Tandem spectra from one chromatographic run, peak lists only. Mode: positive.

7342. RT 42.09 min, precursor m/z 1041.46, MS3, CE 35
Ion m/z: 983.7041,1029.5151,939.3711,606.4521,929.0262,640.6140,931.1216,884.7369,925.6364,984.6572,1025.3098,695.5186,687.3154,948.2911,698.9210,633.9766,529.6127,397.2556
RelativeIntensity: 100,24,19,17,13,10,10,10,9,9,8,8,8,8,7,7,7,7

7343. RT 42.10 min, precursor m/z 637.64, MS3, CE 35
Ion m/z: 580.8517,628.5803,581.5939,623.7864,578.5445,565.4197,572.4990,339.2132,419.3393,573.1231,566.8868,484.2841,614.3312,437.0696,574.0187,435.3739,532.7205,452.5471
RelativeIntensity: 100,68,58,47,36,32,32,27,26,25,24,23,21,19,17,14,13,12

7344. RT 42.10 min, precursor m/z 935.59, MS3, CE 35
Ion m/z: 917.6204,918.5092,822.4130,566.3306,707.5527,594.5741,899.7047,900.6794,890.5558,806.7319,693.5401,725.2238,891.6196,919.1706,778.6891,576.6985,805.6235,708.6160
RelativeIntensity: 100,47,18,15,15,14,13,12,12,11,10,10,8,8,8,8,7,6

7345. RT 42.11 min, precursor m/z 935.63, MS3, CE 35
Ion m/z: 917.5668,918.5128,907.7734,805.8248,612.5931,594.7267,675.5847,822.5577,899.6509,725.4664,466.3149,807.6205,615.6221,580.5577,595.5496,565.5709,708.3388,676.5523
RelativeIntensity: 100,84,35,34,27,26,25,23,20,19,16,16,15,14,13,12,12,11

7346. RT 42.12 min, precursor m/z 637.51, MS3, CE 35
Ion m/z: 581.0768,628.5871,623.4813,572.0173,573.0233,355.1495,557.9146,452.2934,565.6064,419.5318,310.1201,524.5640,620.4022,450.7360,337.5034,615.0357,339.0629,515.9881
RelativeIntensity: 100,72,71,38,37,28,26,25,25,21,21,21,20,18,17,15,13,11

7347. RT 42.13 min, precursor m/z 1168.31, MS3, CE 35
Ion m/z: 1119.3813,1110.2882,1070.2214,1061.1743,1079.4708,1101.3210,1039.7178,920.9460,1111.3354,911.3545,1141.6760,1071.3596,1052.3593,970.1707,1055.8298,1095.4941,1062.1155,1077.9517
RelativeIntensity: 100,70,62,23,10,10,9,7,7,7,6,6,6,5,5,5,4,4

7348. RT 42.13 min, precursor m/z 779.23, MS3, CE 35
Ion m/z: 740.6357,746.6881,707.9133,713.8461,727.6458,689.5230,734.8264,676.0324,681.0988,496.1917,658.9379,756.0455,624.9774,642.5936,416.3369,537.1063,663.1675,597.9056
RelativeIntensity: 100,95,50,45,30,23,18,12,12,10,10,8,8,7,6,6,6,4

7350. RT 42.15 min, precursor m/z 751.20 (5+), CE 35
Ion m/z: 716.4227,688.9633,852.2501,1988.9274,781.4710,720.8664,684.3056,721.6557,681.9708,871.5143,960.7463,999.4653,1952.9818,1994.4275,918.5870,677.7328,845.9898,740.4739
RelativeIntensity: 100,70,64,53,53,52,36,33,31,29,29,26,26,26,26,23,22,21

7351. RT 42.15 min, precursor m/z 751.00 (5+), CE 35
Ion m/z: 688.9531,716.3849,721.2933,852.1999,781.4356,960.9589,677.5172,918.1826,871.4812,684.4670,846.1841,912.2239,740.5630,999.6155,720.6729,681.9237,1989.0157,954.9166
RelativeIntensity: 100,94,70,70,42,37,30,28,27,24,22,19,17,16,16,16,15,14

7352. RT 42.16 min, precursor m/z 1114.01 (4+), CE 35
Ion m/z: 1089.4971,1084.8928,1996.4689,1999.1046,1037.7700,1060.2843,1929.1139,1998.0735,1081.2041,1545.7150,1042.2303,1496.8502,1080.4613,953.0042,1274.4448,1975.8826,1970.9811,1028.5264
RelativeIntensity: 100,67,49,18,15,13,11,11,10,10,9,8,8,8,7,7,7,7

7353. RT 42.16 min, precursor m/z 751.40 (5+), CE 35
Ion m/z: 689.0184,716.5218,721.0948,684.5771,781.5700,740.4540,852.1592,677.7120,960.8271,871.4879,918.1231,682.0255,961.5520,845.8033,852.8824,999.5825,813.5848,726.0656
RelativeIntensity: 100,85,76,42,36,33,32,28,28,26,25,20,20,18,18,14,14,14

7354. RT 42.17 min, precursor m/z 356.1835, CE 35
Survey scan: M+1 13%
Ion m/z: 338.2369,184.0864,103.9622
RelativeIntensity: 100,37,8

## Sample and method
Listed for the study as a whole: food metagenome, blank sample
Acquired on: LTQ-FT (Thermo Fisher Scientific)
Sample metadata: food: Liquid milk; organism: food metagenome
Project: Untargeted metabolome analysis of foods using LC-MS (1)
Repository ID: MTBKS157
